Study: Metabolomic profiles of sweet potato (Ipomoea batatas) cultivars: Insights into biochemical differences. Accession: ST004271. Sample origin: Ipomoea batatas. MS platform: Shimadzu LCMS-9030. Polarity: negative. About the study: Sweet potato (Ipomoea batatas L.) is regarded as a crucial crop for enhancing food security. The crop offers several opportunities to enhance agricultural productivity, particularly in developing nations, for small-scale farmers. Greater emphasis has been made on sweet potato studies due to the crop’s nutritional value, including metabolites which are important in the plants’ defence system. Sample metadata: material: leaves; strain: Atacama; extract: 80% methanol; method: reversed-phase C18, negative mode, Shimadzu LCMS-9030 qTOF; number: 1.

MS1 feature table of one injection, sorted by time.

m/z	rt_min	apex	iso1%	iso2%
484.958	2.90	3.5e3	-	-
366.067	2.90	3.3e3	-	-
480.961	2.90	2.7e3	25	74
409.994	2.90	1.6e3	-	-
134.037	2.90	3.1e3	-	-
215.011	2.90	1.1e3	-	-
179.899	2.90	1.1e3	-	-
486.958	2.90	3.9e3	28	49
483.958	2.90	2.7e3	-	-
179.317	2.90	1.9e3	-	-
179.298	2.90	1.4e3	-	-
179.533	2.90	1.3e3	57	-
443.058	2.91	2.0e3	-	-
179.335	2.91	1.6e3	-	-
179.350	2.91	2.2e3	-	-
134.002	2.91	1.4e3	-	-
179.384	2.91	1.2e3	-	-
655.013	2.91	1.0e3	-	-
695.184	2.92	3.7e3	35	23
485.959	2.92	2.1e3	-	-
437.042	2.92	1.9e3	-	-
179.268	2.92	1.8e3	-	-
717.166	2.92	1.7e3	-	-
577.095	2.92	1.1e3	-	-
658.011	2.92	1.3e3	-	-
661.011	2.92	1.8e3	-	-
587.046	2.93	3.5e3	34	26
376.073	2.93	2.7e3	-	-
542.122	2.93	2.0e3	-	-
659.011	2.93	1.6e3	-	-
411.047	2.93	1.5e3	-	-
391.044	2.93	1.3e3	-	-
179.396	2.93	1.2e3	-	-
791.136	2.93	1.0e3	-	-
660.013	2.93	1.1e3	-	-
553.120	2.94	2.2e3	-	-
751.149	2.94	2.7e3	53	-
353.005	2.94	2.0e3	-	-
353.331	2.94	2.0e3	-	-
540.120	2.94	1.4e3	-	-
